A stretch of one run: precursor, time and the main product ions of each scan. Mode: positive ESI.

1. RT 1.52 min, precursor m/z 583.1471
{"ions": {"234.0210": 1000, "293.0576": 722, "275.0468": 563, "307.0366": 477, "274.0394": 345, "319.0368": 278, "232.0418": 194, "273.0313": 159, "208.0056": 141, "157.9899": 130, "361.0832": 116, "175.0165": 92, "360.1014": 72, "411.1003": 60}}

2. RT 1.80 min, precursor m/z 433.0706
{"ions": {"211.0034": 1000, "131.0466": 942, "61.0400": 794, "137.0600": 132, "147.0440": 108, "228.0305": 87, "179.0700": 78, "229.0130": 40, "211.0237": 37, "197.0815": 32, "175.0782": 30}}

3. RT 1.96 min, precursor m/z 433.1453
{"ions": {"61.0400": 1000, "137.0596": 299, "211.0036": 251, "131.0466": 246, "179.0699": 131, "311.0533": 81, "151.0750": 69, "329.0649": 50, "287.0436": 50, "269.0337": 41}}

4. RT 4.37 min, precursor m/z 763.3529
{"ions": {"389.1480": 1000, "343.1427": 855, "371.1377": 457, "186.9903": 341, "445.1389": 319, "407.1588": 311, "431.1661": 294, "329.1272": 256, "98.9753": 251, "233.0076": 229, "116.9858": 221, "158.9964": 217, "325.1317": 212, "232.9965": 200}}

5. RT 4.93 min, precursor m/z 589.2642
{"ions": {"353.1994": 1000, "529.2318": 308, "259.0849": 254, "359.2847": 143, "105.0334": 142, "371.2084": 101, "414.2993": 88, "418.2817": 87, "359.1781": 87, "358.2821": 86, "272.6969": 64, "135.0260": 63}}

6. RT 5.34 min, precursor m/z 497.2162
{"ions": {"279.1623": 1000, "349.1678": 451, "321.1743": 440, "377.1639": 264, "307.1571": 259, "144.9806": 248, "437.1844": 242, "162.9913": 179, "333.1736": 165, "98.9756": 97, "303.1629": 86, "232.9962": 85, "321.2370": 83, "116.9860": 73}}

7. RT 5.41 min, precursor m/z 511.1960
{"ions": {"205.0130": 1000, "233.0081": 834, "187.0026": 585, "293.1419": 385, "335.1594": 294, "311.1524": 276, "162.9914": 274, "275.0190": 224, "144.9804": 119, "353.1729": 93, "256.0249": 82, "214.9972": 81, "275.1320": 75, "81.0700": 69}}

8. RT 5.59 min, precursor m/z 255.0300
{"ions": {"177.0295": 1000, "152.9738": 729, "159.0189": 584, "170.9841": 455, "194.9956": 453, "116.9970": 333, "135.0076": 322, "98.9865": 307, "213.0058": 154, "134.9631": 130, "83.0216": 122, "195.0404": 104, "170.9445": 54, "81.0337": 36}}

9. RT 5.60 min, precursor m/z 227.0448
{"ions": {"163.0026": 1000, "84.9597": 402, "144.9920": 266, "135.0076": 167, "114.0661": 138, "116.9971": 137, "181.0132": 126, "98.9865": 121, "102.9702": 103, "101.9862": 69, "119.9969": 56, "161.9693": 50, "120.9807": 45, "186.0192": 43}}

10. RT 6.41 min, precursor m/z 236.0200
{"ions": {"177.0294": 1000, "152.9737": 901, "170.9841": 567, "116.9971": 546, "135.0075": 545, "159.0189": 449, "170.9447": 425, "98.9864": 418, "194.9950": 241, "134.9630": 164, "83.0218": 160, "172.9427": 158, "213.0066": 99, "152.9339": 94}}

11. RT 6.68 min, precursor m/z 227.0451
{"ions": {"163.0026": 1000, "84.9597": 372, "144.9920": 272, "161.9694": 193, "135.0077": 146, "181.0129": 145, "117.9798": 138, "116.9970": 128, "114.0661": 114, "102.9701": 102, "98.9865": 97, "163.9649": 87, "119.9969": 64, "186.0185": 61}}

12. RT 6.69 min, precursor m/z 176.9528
{"ions": {"130.0652": 1000, "153.9371": 558, "135.0076": 366, "116.9970": 169, "131.0689": 164, "135.9264": 135, "74.9311": 110, "171.9474": 97, "98.9866": 96, "94.8995": 49, "154.0498": 47, "136.0479": 46, "118.9677": 35, "170.9849": 35}}

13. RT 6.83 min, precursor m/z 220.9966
{"ions": {"105.0335": 1000, "156.9690": 244, "132.9696": 182, "181.0722": 155, "149.9957": 148, "155.9335": 114, "180.0651": 106, "90.0549": 100, "135.0077": 91, "193.0013": 91, "178.9753": 88, "89.9636": 72, "150.9802": 68, "175.9752": 68}}

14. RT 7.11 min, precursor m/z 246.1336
{"ions": {"163.0026": 1000, "144.9920": 280, "84.9598": 216, "181.0129": 125, "116.9971": 105, "180.9755": 105, "182.9706": 102, "98.9867": 98, "135.0076": 91, "246.1339": 77, "124.0869": 76, "228.1215": 72, "136.9855": 72, "101.9862": 58}}

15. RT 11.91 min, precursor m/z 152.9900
{"ions": {"88.0042": 1000, "89.0018": 729, "97.0095": 350, "98.0071": 256, "115.9639": 230, "100.0140": 225, "111.0200": 182, "101.0110": 153, "117.9593": 148, "112.0177": 146, "133.9744": 136, "135.9699": 93, "138.9798": 80, "140.9753": 55}}

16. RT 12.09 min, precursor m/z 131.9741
{"ions": {"88.0042": 1000, "77.0129": 835, "89.0018": 452, "68.0077": 345, "97.0094": 318, "87.0040": 236, "115.9639": 226, "113.9635": 218, "56.9652": 190, "72.9373": 183, "61.0400": 151, "98.0071": 141, "131.9740": 116, "86.0180": 107}}

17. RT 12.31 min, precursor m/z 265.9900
{"ions": {"177.9671": 1000, "210.0046": 519, "163.0027": 427, "195.9776": 324, "90.9476": 205, "194.9944": 177, "134.9613": 173, "191.9943": 158, "149.9720": 139, "148.9881": 138, "144.9920": 138, "84.9599": 122, "130.0497": 113, "166.9990": 90}}

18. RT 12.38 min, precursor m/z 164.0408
{"ions": {"141.0250": 1000, "84.9598": 610, "164.0412": 345, "135.0077": 254, "102.9702": 175, "116.9971": 166, "139.9821": 117, "61.0401": 104, "98.9864": 102, "139.0296": 95, "120.9808": 84, "119.9751": 83, "118.9676": 78, "140.9720": 66}}

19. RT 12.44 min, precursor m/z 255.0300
{"ions": {"177.0295": 1000, "152.9738": 711, "159.0189": 554, "170.9845": 517, "116.9972": 360, "194.9955": 327, "135.0077": 322, "98.9865": 284, "170.9433": 205, "213.0064": 204, "213.9230": 163, "134.9630": 128, "184.9651": 118, "195.0398": 110}}

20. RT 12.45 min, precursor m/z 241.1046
{"ions": {"61.0401": 1000, "216.9797": 870, "198.9693": 601, "114.0663": 351, "234.9902": 280, "105.0333": 223, "170.9739": 220, "197.9850": 213, "90.9479": 126, "217.9824": 84, "150.9689": 77, "188.9847": 76, "88.9686": 71, "199.9722": 71}}

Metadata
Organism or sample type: Homo sapiens
Acquired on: Q Exactive
Preparation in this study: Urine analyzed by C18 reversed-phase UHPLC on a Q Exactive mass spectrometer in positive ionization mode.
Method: C18 RP-UHPLC positive mode, Q Exactive
Clinical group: type 1 diabetes
Material: urine
Data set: SEED Grants - - Urine
Tags: GNPS, Urine, SEED Grants, Metabolomics
Repository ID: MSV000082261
